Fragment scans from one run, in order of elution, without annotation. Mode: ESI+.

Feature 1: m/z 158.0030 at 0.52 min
mass/charge   intensity
    78.9975          27
    97.0079          53
   106.9921         100
   111.9684           2
   125.0025          91
   130.0078           1
   158.0026           3

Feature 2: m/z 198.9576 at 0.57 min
mass/charge   intensity
    78.9976           5
    80.9485          15
    82.9455           7
    84.0812           1
    90.9772         100
    92.9816           1
    97.0080          15
   106.9923          45
   125.0027          55
   126.9722           3
   140.9715           6
   144.9825           2
   158.0029          47
   160.9775           2
   168.9669           2
   170.9627           2
   176.0133          13
   186.9777           3
   188.9728          26
   196.9613           9
   198.9566          10

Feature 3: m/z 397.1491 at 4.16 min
mass/charge   intensity
   157.1014          35
   185.0957          37
   189.0908          34
   215.1062          39
   227.1064          44
   229.1216          39
   231.1010          40
   255.1016          44
   273.1130          49
   274.1072          45
   287.1291          39
   291.1315          48
   301.1078          43
   315.1233          55
   319.1226          49
   320.1131          34
   330.0964          34
   333.1349          59
   334.1327          34
   337.1368          36
   347.1208          40
   348.1070          68
   351.1487          40
   361.1302          54
   362.1260          48
   365.1327          69
   379.1446         100
   380.1326          80

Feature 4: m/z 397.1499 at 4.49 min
mass/charge   intensity
   173.0961          54
   185.0961          44
   199.1115          44
   201.0908          50
   203.1065          50
   213.0910          57
   215.1069          56
   217.0858          42
   227.1069          58
   229.1226          50
   231.1002          44
   241.1229          43
   245.1155          45
   255.1008          56
   259.0973          54
   273.1129          77
   287.1288          51
   301.1084          67
   315.1234          57
   319.1201          74
   333.1355          88
   347.1180          58
   361.1295          80
   362.1239          54
   365.1337          82
   379.1396          92
   380.1308          70
   397.1553         100

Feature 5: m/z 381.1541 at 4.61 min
mass/charge   intensity
   145.1012          32
   157.1009          33
   164.0704          38
   173.0965          36
   187.1120          37
   199.1115          33
   201.0910          42
   211.1116          37
   215.1065          53
   229.1219          50
   239.1067          34
   243.0996          36
   257.1169          58
   271.1334          55
   275.1272          38
   285.1130          45
   289.1145          34
   299.1285          45
   303.1264          52
   317.1431          52
   321.1417          45
   331.1244          45
   335.1507          38
   345.1349          48
   349.1012          41
   349.1390         100
   363.1486         100
   364.1395          55

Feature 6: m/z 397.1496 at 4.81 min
mass/charge   intensity
   187.1114          45
   189.0908          45
   199.1118          42
   201.0910          43
   203.1066          55
   213.0912          54
   215.1069          47
   217.0856          44
   227.1066          64
   229.1223          46
   231.1010          53
   241.0861          42
   245.1173          46
   255.1016          55
   273.1130          79
   287.1281          48
   301.1079          64
   315.1235          52
   319.1198          64
   333.1349          66
   337.1322          42
   351.1472          43
   361.1262          59
   362.1244          44
   365.1320          69
   379.1374          85
   380.1322          70
   397.1534         100

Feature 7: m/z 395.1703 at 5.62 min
mass/charge   intensity
   145.1013          36
   157.1013          39
   173.0963          42
   185.0960          41
   201.0907          41
   215.1068          54
   229.0857          40
   229.1222          54
   239.1078          36
   243.1010          47
   243.1379          50
   257.1171          49
   271.1334          65
   285.1131          37
   285.1493          42
   289.1442          42
   299.1283          63
   303.1255          43
   313.1438          43
   317.1400          64
   331.1552          55
   345.1361          43
   349.1643          51
   359.1494          65
   363.1536          67
   377.1614          78
   378.1580          42
   395.1736         100

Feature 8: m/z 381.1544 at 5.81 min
mass/charge   intensity
   119.0858          50
   133.1014          48
   145.1011          49
   157.1012          53
   171.1168          55
   173.0961          60
   187.1118          57
   199.1117          50
   201.0910          61
   215.1066          74
   229.1224          63
   243.1012          83
   257.1176          78
   257.1536          47
   261.1109          50
   275.1284          69
   285.1125          72
   289.1445          48
   299.1281          49
   303.1233         100
   317.1389          66
   321.1350          57
   331.1183          57
   335.1493          60
   345.1703          51
   349.1320          68
   363.1442          95
   381.1522          96

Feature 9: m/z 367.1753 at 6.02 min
mass/charge   intensity
   157.1009          64
   159.0805          71
   159.1167          62
   171.1168          59
   173.0960          73
   187.1117          55
   201.0910          88
   201.1275          54
   203.1066          57
   215.1067          93
   229.0859          80
   229.1220          97
   243.1016          75
   243.1380         100
   257.1166          60
   261.1128          74
   271.0969          57
   271.1329          71
   275.1286          60
   289.1078          81
   289.1440          88
   303.1597          94
   331.1548          80
   335.1147          60
   349.1281          65
   349.1660          96
   350.1656          68
   367.1805          82

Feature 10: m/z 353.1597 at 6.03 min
mass/charge   intensity
   159.0805          42
   159.1168          49
   173.0964          50
   187.1118          62
   189.0912          43
   191.1063          43
   201.0912          52
   203.1071          42
   215.1065          78
   229.1222          81
   233.1169          48
   243.1017          52
   243.1382          46
   247.0960          42
   247.1325          48
   257.1169          77
   261.1107          49
   271.1333          42
   275.1282         100
   289.1440          76
   293.1399          43
   303.1237          49
   307.1543          55
   317.1386          59
   321.1375          50
   335.1494          84
   336.1493          46
   353.1555          58

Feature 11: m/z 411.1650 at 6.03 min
mass/charge   intensity
   109.0652          57
   157.1012          60
   159.0802          51
   199.1118          51
   201.0910          57
   213.0909          73
   227.1073          91
   231.1015          63
   241.1224          65
   245.1169          71
   255.1019          81
   259.1336          61
   269.1176          68
   273.1126          67
   283.0969          52
   287.1284          84
   301.1081          72
   301.1439          56
   315.1231         100
   319.1189          52
   333.1338          83
   347.1497          58
   352.1391          81
   361.1278          56
   376.1426          58
   379.1404          70
   393.1479          65
   394.1505          64

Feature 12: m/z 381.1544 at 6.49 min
mass/charge   intensity
   145.1013          48
   157.1009          56
   159.0806          46
   171.1167          61
   173.0962          64
   199.1119          55
   201.0913          71
   215.1070         100
   217.1225          49
   229.1226          66
   243.1014          90
   243.1379          50
   257.1174          76
   261.1125          68
   271.0971          54
   275.1281          63
   285.1124          53
   285.1483          57
   289.1081          47
   303.1230         100
   303.1596          56
   317.1754          54
   331.1180          50
   345.1700          56
   349.1272          56
   363.1434          51
   363.1813          51
   381.1495          94

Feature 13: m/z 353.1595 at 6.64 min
mass/charge   intensity
   119.0856          44
   145.1013          49
   157.1011          46
   159.1169          49
   171.1169          48
   173.0960          67
   175.1119          41
   187.1117          72
   201.0908          51
   201.1276          50
   215.1065          91
   219.1020          43
   229.1224          78
   233.1167          55
   243.1034          57
   247.1326          73
   257.1171          70
   261.1114          58
   275.1281         100
   289.1440          50
   293.1392          51
   303.1232          67
   307.1547          52
   317.1378          46
   321.1346          44
   335.1491          71
   336.1510          44
   353.1554          59

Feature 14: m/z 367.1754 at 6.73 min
mass/charge   intensity
   119.0857          50
   159.0805          54
   161.0962          54
   173.0964          72
   187.0754          50
   187.1117          66
   201.0910          66
   201.1272          51
   211.1122          54
   215.1066          71
   229.0866          69
   229.1223         100
   243.1016          64
   243.1380          83
   247.0952          53
   257.1167          63
   261.1492          51
   271.1333          86
   275.1287          60
   289.1077          67
   289.1442          95
   303.1601          67
   307.1549          54
   317.1392          68
   331.1548          51
   349.1654          78
   350.1673          60
   367.1788          65

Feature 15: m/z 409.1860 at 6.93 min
mass/charge   intensity
   157.1012          54
   161.0958          48
   173.0958          54
   185.0958          50
   201.0909          49
   211.1118          52
   215.1064          64
   225.1275          52
   229.1220          73
   239.1073          58
   243.1005          47
   243.1377          59
   253.1230          67
   257.1173          63
   271.0973          50
   271.1332          84
   285.1127          53
   285.1489          65
   299.1286          80
   313.1439         100
   317.1395          61
   331.1547          98
   345.1701          51
   359.1496          70
   373.1650          49
   377.1635          55
   391.1754          74
   409.1894          85

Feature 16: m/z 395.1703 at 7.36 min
mass/charge   intensity
   157.1011          53
   171.1169          47
   173.0960          45
   187.1117          50
   197.0966          48
   201.0910          47
   211.1121          49
   215.1068          73
   229.1220          90
   239.1071          61
   243.1023          63
   243.1381          54
   257.1169          90
   257.1537          42
   271.1331          56
   275.1284          49
   285.1122          82
   285.1483          49
   289.1438          48
   299.1280          64
   299.1645          50
   303.1231          69
   317.1387          91
   335.1496          54
   345.1330          65
   363.1440          66
   377.1598          58
   395.1677         100

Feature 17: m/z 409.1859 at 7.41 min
mass/charge   intensity
   119.0857          51
   145.1011          47
   173.0961          55
   183.1163          49
   187.1120          49
   197.1322          45
   211.1125          61
   215.1066          56
   225.1273          62
   229.1225          69
   239.1073          59
   243.1013          53
   243.1381          58
   253.1227          63
   257.1172          53
   267.1392          45
   271.1330          97
   285.1488          65
   289.1434          51
   299.1280          83
   303.1594          46
   313.1433          75
   317.1387          67
   331.1540         100
   349.1646          50
   359.1490          78
   377.1625          59
   391.1730          59

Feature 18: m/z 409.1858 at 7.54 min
mass/charge   intensity
   157.1012          58
   171.1169          48
   173.0962          47
   185.0957          49
   201.0909          53
   211.1122          60
   215.1068          61
   225.1278          58
   229.1220          85
   239.1074          52
   243.1017          45
   243.1383          68
   253.1229          70
   257.1178          74
   271.1329          94
   281.1174          48
   285.1123          44
   285.1485          58
   299.1279          83
   303.1588          51
   313.1432          64
   317.1388          66
   331.1538         100
   349.1644          46
   359.1489          60
   377.1620          71
   391.1731          54
   409.1914          74

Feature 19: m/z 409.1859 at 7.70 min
mass/charge   intensity
   119.0856          50
   130.0865          66
   171.1169          52
   173.0961          54
   187.1119          53
   199.1121          55
   201.0912          54
   211.1121          58
   215.1069          54
   225.1271          54
   228.1960          96
   229.1224          67
   239.1072          56
   243.1020          53
   243.1382          61
   253.1229          60
   257.1171          76
   271.1332         100
   285.1489          66
   289.1440          50
   299.1283          92
   313.1436          65
   317.1388          67
   331.1542          97
   349.1662          50
   359.1493          72
   377.1595          66
   391.1719          52

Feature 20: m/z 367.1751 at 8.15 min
mass/charge   intensity
   121.1015          49
   133.1015          48
   159.1167          53
   161.0962          50
   173.0960          67
   187.1118          64
   201.0913          56
   201.1273          50
   205.1223          48
   211.1119          46
   215.1067          94
   229.1227          98
   233.1169          57
   243.1017          54
   243.1382          64
   247.1329          73
   257.1171          99
   261.1503          51
   271.1332          68
   275.1279         100
   289.1441          96
   293.1396          46
   303.1233          55
   307.1546          71
   317.1386          62
   335.1489          82
   350.1682          50
   367.1797          52

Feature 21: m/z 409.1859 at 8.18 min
mass/charge   intensity
    95.0860          80
   107.0859          40
   133.1012          72
   145.1011          36
   157.1012          42
   175.1482          66
   177.0908          37
   201.0915          36
   211.1115          45
   215.1069          41
   221.1534         100
   225.1278          36
   229.1224          51
   239.1071          40
   243.1017          34
   243.1378          52
   257.1166          57
   271.1333          63
   285.1129          39
   285.1491          42
   289.1440          38
   299.1282          55
   313.1431          38
   317.1392          46
   331.1543          66
   359.1491          46
   377.1593          42
   409.1915          61

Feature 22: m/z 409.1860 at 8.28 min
mass/charge   intensity
    95.0496          63
   119.0856          50
   133.1016          57
   171.1168          53
   173.0963          52
   187.1118          50
   201.0908          55
   211.1122          69
   215.1068          63
   225.1277          58
   229.1221          89
   239.1068          68
   243.1011          52
   243.1386          49
   253.1231          67
   257.1169          85
   271.1330         100
   285.1124          51
   285.1488          51
   289.1439          47
   299.1280          82
   313.1435          49
   317.1387          95
   331.1540          70
   349.1645          49
   359.1472          56
   377.1599          76
   409.1902          89

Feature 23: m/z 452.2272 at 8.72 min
mass/charge   intensity
   104.1073          37
   107.0857          34
   119.0859          34
   184.0739          50
   227.1071          33
   237.1296          31
   255.1380          34
   265.1232          33
   269.1177          36
   269.1546          33
   279.1400          31
   283.1334          43
   297.1488          71
   311.1643          44
   315.1599          40
   325.1438          71
   329.1755          46
   343.1545          77
   357.1701          94
   371.1479          43
   375.1811          61
   378.2267          35
   385.1633          74
   389.1960          40
   403.1357          31
   403.1772         100
   417.1866          82
   435.2034          70

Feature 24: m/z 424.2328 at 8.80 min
mass/charge   intensity
   119.0858          36
   170.1540          49
   215.1070          41
   227.1069          39
   241.1227          47
   255.1383          41
   269.1177          50
   269.1528          55
   283.1333          40
   287.1273          39
   297.1485          69
   301.1436          55
   311.1638          39
   315.1227          59
   315.1595          54
   325.1437          36
   329.1378          54
   329.1753          78
   343.1542          59
   347.1487          51
   347.1857          57
   357.1702          79
   365.1736          39
   375.1423          67
   375.1810         100
   389.1981          63
   407.1614          56
   407.2153          49

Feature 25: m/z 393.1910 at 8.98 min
mass/charge   intensity
   107.0858          45
   145.1013          45
   157.1009          45
   171.1167          55
   185.0964          40
   187.1119          43
   199.1120          56
   213.1273          58
   217.1222          40
   227.1080          48
   237.1273          43
   241.1226          81
   255.1384          79
   259.1324          40
   269.1185          54
   269.1521          55
   273.1490          55
   283.1333          75
   287.1280          38
   287.1648          39
   297.1484          42
   301.1438          73
   315.1596          76
   329.1384          42
   333.1705          41
   343.1543          54
   361.1667          58
   393.1942         100

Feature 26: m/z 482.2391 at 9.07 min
mass/charge   intensity
   104.1074          16
   107.0861          16
   109.0653          14
   121.0648          14
   121.1018          15
   133.1015          15
   145.1013          21
   192.1385          16
   253.1245          15
   295.1346          16
   299.1299          14
   313.1448          21
   327.1611          16
   341.1404          16
   341.1768          15
   355.1557          19
   369.1707          15
   373.1665          22
   383.1466          14
   387.1763          24
   391.1745          14
   401.1610          20
   405.1920          18
   415.1707          26
   433.1857          39
   446.2659          14
   465.2143          15
   482.2431         100

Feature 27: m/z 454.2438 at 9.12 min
mass/charge   intensity
   107.0859          39
   114.0917         100
   145.1336          92
   146.1374          43
   253.1238          39
   267.1383          53
   285.1119          40
   285.1483          57
   299.1277          40
   299.1641          65
   309.1484          42
   313.1439          42
   317.1385          41
   327.1594          78
   341.1752          40
   345.1326          55
   345.1700          68
   355.1542          52
   359.1853          71
   373.1647          51
   377.1558          39
   377.1984          39
   387.1810          79
   405.1516          41
   405.1965         100
   416.2130          61
   419.2070          47
   437.2259          40

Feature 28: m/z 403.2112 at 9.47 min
mass/charge   intensity
    81.0706          28
    95.0861          35
   105.0702          35
   107.0859          37
   109.0652          26
   119.0857          49
   129.0187          26
   133.1015          40
   145.1013          39
   157.1009          29
   159.1167          29
   171.1170          33
   173.0960          32
   185.0966          30
   223.1118          28
   223.1487          27
   227.1065          29
   237.1272          27
   255.1383          27
   283.1335          34
   311.1281          34
   311.1647          26
   325.1422          26
   325.1797          43
   343.1917          34
   371.1888          30
   385.2013          45
   403.2154         100

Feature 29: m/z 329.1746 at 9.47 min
mass/charge   intensity
    84.0814          43
    93.0705          38
    95.0861          25
    98.0971          29
    98.9847          26
   105.0703          23
   107.0860          39
   119.0856          25
   121.1019          21
   131.0854          21
   133.1014          24
   149.0964          27
   159.0806          24
   173.0962          22
   177.0916          22
   195.1168          20
   199.1119          22
   209.1333          27
   223.1482          28
   227.1429          19
   251.1433          24
   255.1387          22
   269.1176          28
   269.1539          40
   283.1693          32
   297.1490          22
   311.1646          44
   329.1746         100

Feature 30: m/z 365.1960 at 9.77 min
mass/charge   intensity
    95.0860          50
   107.0858          65
   119.0858          70
   121.0651          74
   135.0807          62
   157.1012          61
   159.1170          65
   161.0961          53
   171.1169          64
   185.1324          57
   199.1116          54
   199.1482          52
   203.1070          48
   213.1272          57
   227.1434          77
   241.1222          55
   245.1166          51
   245.1535          63
   255.1381          77
   259.1696          51
   273.1484          89
   287.1643         100
   301.1435          65
   305.1751          58
   315.1590          66
   316.1619          60
   333.1696          99
   365.2003          61

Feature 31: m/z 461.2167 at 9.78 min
mass/charge   intensity
    81.0704          15
    93.0705          15
    95.0496          11
    95.0861          15
   107.0862          17
   109.0652          14
   109.1016          13
   116.0710          12
   119.0861          17
   121.0653          12
   121.1015          15
   123.0808          12
   131.0852          11
   133.1010          18
   135.0807          13
   145.1012          13
   157.1008          11
   159.1172          13
   171.1168          14
   173.0960          14
   175.1119          12
   177.0917          12
   187.1124          11
   199.1122          11
   247.0936          27
   300.2377          14
   429.1864          14
   461.2121         100

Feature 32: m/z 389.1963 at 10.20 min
mass/charge   intensity
    81.0706          52
    93.0704          42
    95.0498          37
    95.0861          54
   107.0859          48
   109.0650          42
   109.1014          43
   119.0856          52
   131.0857          37
   133.1014          39
   135.0804          37
   145.1010          44
   149.0961          36
   157.1011          52
   159.1165          36
   171.1168          44
   237.1279          47
   255.1386          48
   269.1537          45
   283.1343          37
   297.1488          62
   297.1849          38
   311.1647          39
   329.1748          51
   339.1582          41
   357.1705          50
   357.2068          53
   389.1905         100

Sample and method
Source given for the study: environmental samples
Mass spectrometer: Q Exactive
Preparation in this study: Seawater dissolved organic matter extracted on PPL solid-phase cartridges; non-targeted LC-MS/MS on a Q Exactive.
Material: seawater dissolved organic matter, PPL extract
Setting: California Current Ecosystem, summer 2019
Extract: PPL solid-phase extraction
Dataset: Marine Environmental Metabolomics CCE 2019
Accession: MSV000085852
